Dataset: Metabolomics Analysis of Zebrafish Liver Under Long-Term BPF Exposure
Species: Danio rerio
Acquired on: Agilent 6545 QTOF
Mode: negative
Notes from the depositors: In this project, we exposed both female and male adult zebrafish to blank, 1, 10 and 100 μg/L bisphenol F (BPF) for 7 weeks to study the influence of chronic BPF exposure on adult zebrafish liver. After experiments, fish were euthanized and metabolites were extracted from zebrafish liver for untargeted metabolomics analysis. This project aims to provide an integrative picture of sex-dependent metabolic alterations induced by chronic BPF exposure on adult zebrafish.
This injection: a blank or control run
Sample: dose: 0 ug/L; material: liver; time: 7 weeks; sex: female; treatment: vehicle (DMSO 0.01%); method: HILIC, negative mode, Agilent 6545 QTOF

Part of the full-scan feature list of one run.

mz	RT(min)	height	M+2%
473.283	0.94	4.5e3	-
353.201	0.94	3.1e3	-
298.943	0.94	2.2e3	-
747.517	0.94	2.1e3	-
773.533	0.94	2.0e3	22
397.226	0.94	1.1e3	-
590.388	0.94	9.4e2	-
381.232	0.94	8.2e2	-
279.164	0.94	8.0e2	-
771.517	0.94	7.6e2	-
441.253	0.94	6.0e2	-
535.283	0.94	5.4e2	-
311.170	0.95	2.7e4	3
297.154	0.95	1.1e4	3
321.175	0.95	2.7e3	13
303.200	0.95	2.3e3	-
497.294	0.95	1.4e3	-
434.237	0.95	7.8e2	-
275.169	0.97	5.6e3	-
605.406	0.97	4.7e3	-
229.055	0.97	3.2e3	-
362.237	0.97	1.8e3	-
591.391	0.97	8.6e2	-
719.465	0.97	7.8e2	-
337.312	0.97	6.1e2	-
524.305	0.97	5.7e2	-
355.265	0.97	5.5e2	-
261.027	0.97	5.2e2	-
369.980	0.97	5.2e2	-
408.222	0.97	5.1e2	-
869.520	0.97	4.8e2	-
327.234	0.99	1.9e5	-
281.250	0.99	9.1e4	-
283.265	0.99	6.0e4	1
248.974	0.99	4.1e4	-
883.534	0.99	2.4e4	-
513.290	0.99	2.0e4	-
329.249	0.99	1.7e4	-
881.519	0.99	1.3e4	-
885.548	0.99	1.1e4	11
834.529	0.99	1.1e4	17
303.233	0.99	6.0e3	-
806.498	0.99	5.1e3	23
309.281	0.99	2.2e3	-
305.249	0.99	1.6e3	-
307.265	0.99	1.5e3	-
909.548	0.99	1.4e3	-
331.263	0.99	1.3e3	-
907.533	0.99	1.3e3	-
321.217	0.99	1.1e3	-
269.249	0.99	8.5e2	-
832.512	0.99	8.4e2	-
911.562	0.99	7.9e2	-
905.516	0.99	7.5e2	-
499.309	0.99	6.6e2	-
820.513	0.99	4.8e2	-
357.280	0.99	4.6e2	-
527.305	0.99	4.5e2	-
255.234	1.00	1.3e5	1
279.234	1.00	5.1e4	-
301.218	1.00	2.1e4	-
429.374	1.00	9.9e3	5
855.502	1.00	3.6e3	-
454.227	1.00	3.6e3	-
857.517	1.00	3.2e3	-
277.218	1.00	2.3e3	-
879.502	1.00	1.8e3	-
305.180	1.00	8.7e2	-
267.234	1.00	6.3e2	-
440.211	1.00	5.6e2	-
555.273	1.00	5.5e2	-
253.218	1.02	3.9e3	-
309.223	1.02	2.6e3	-
378.232	1.02	1.1e3	-
536.505	1.02	6.2e2	-
275.202	1.02	5.9e2	-
621.400	1.02	4.6e2	-
293.177	1.03	4.9e4	1
227.202	1.03	1.9e3	-
336.328	1.03	1.3e3	-
776.525	1.03	9.0e2	-
241.218	1.03	8.7e2	-
814.538	1.03	8.3e2	-
74.991	1.03	6.7e2	-
236.106	1.03	4.7e2	-
221.155	1.03	4.7e2	-
762.509	1.05	2.3e4	28
790.540	1.05	1.9e4	16
788.523	1.05	8.3e3	-
786.508	1.05	4.3e3	-
938.555	1.05	2.3e3	-
736.492	1.05	2.0e3	-
940.568	1.05	1.6e3	23
746.512	1.05	1.0e3	-
760.491	1.05	6.9e2	-
205.161	1.05	5.8e2	-
892.572	1.07	4.8e4	-
515.306	1.07	3.2e4	5
894.586	1.07	2.1e4	12
890.556	1.07	2.1e4	-
850.561	1.07	1.6e4	27
912.540	1.07	2.7e3	-
876.575	1.07	2.6e3	60
880.571	1.07	2.4e3	-
914.552	1.07	1.7e3	-
920.600	1.07	1.1e3	-
916.569	1.07	1.1e3	-
874.560	1.07	1.1e3	-
888.539	1.07	1.0e3	-
199.171	1.07	1.0e3	-
918.584	1.07	1.0e3	-
830.585	1.07	7.0e2	-
848.544	1.07	6.0e2	-
501.289	1.07	4.9e2	-
716.523	1.07	4.8e2	-
866.559	1.08	3.2e5	18
820.573	1.08	8.5e4	6
840.541	1.08	2.6e4	28
818.556	1.08	2.2e4	-
529.283	1.08	1.1e4	-
844.571	1.08	8.9e3	-
846.586	1.08	7.8e3	-
864.540	1.08	6.5e3	-
804.575	1.08	3.9e3	19
848.600	1.08	3.5e3	-
824.544	1.08	1.7e3	-
816.545	1.08	1.5e3	-
802.559	1.08	1.3e3	-
794.554	1.08	9.8e2	-
834.584	1.08	7.8e2	-
826.557	1.08	7.6e2	-
828.574	1.08	6.4e2	-
266.589	1.08	6.2e2	-
832.572	1.08	5.7e2	-
185.155	1.10	5.5e2	-
171.140	1.12	3.4e3	-
248.096	1.12	1.4e3	-
165.042	1.12	4.4e2	-
157.124	1.15	2.0e4	-
336.148	1.15	7.7e2	-
364.180	1.17	1.0e3	-
260.060	1.17	5.4e2	-
545.312	1.18	1.6e3	-
245.049	1.18	9.0e2	-
381.197	1.18	5.2e2	-
531.299	1.20	1.4e6	7
763.555	1.20	2.3e3	-
143.108	1.20	1.5e3	-
498.286	1.22	7.3e3	-
112.986	1.22	5.0e3	-
68.996	1.22	7.3e2	-
381.202	1.22	4.3e2	-
220.064	1.23	1.4e4	-
172.992	1.23	3.7e3	-
481.232	1.23	8.2e2	-
486.338	1.23	5.4e2	-
628.320	1.25	1.2e4	15
524.274	1.25	8.4e3	9
185.008	1.25	2.6e3	-
517.280	1.25	1.9e3	-
182.045	1.25	1.6e3	-
610.367	1.25	1.3e3	-
612.325	1.25	7.7e2	-
238.108	1.25	4.5e2	-
582.338	1.27	3.8e4	-
584.353	1.27	2.7e4	-
580.322	1.27	8.7e3	-
480.306	1.27	8.1e3	-
129.056	1.27	4.0e3	-
478.291	1.27	2.7e3	-
570.338	1.27	2.2e3	-
566.342	1.27	1.8e3	-
262.075	1.27	1.6e3	-
568.357	1.27	1.5e3	-
602.305	1.27	1.4e3	-
435.249	1.27	1.3e3	-
129.092	1.27	8.2e2	-
352.285	1.27	5.8e2	-
556.325	1.28	2.1e5	2
91.023	1.28	1.0e4	-
540.329	1.28	9.2e3	-
452.277	1.28	6.3e3	-
409.234	1.28	4.7e3	-
237.124	1.28	2.0e3	-
597.302	1.28	1.8e3	-
103.041	1.28	1.7e3	-
115.077	1.28	1.3e3	-
264.091	1.28	7.1e2	-
514.285	1.30	1.9e4	-
242.050	1.30	3.8e3	-
234.081	1.30	2.3e3	-
228.035	1.30	2.1e3	-
88.989	1.32	7.2e2	-
140.073	1.32	4.5e2	-
84.010	1.33	2.2e3	-
169.099	1.33	7.6e2	-
213.964	1.33	5.3e2	-
170.998	1.35	9.4e2	-
215.056	1.35	6.9e2	-
705.265	1.37	1.2e4	-
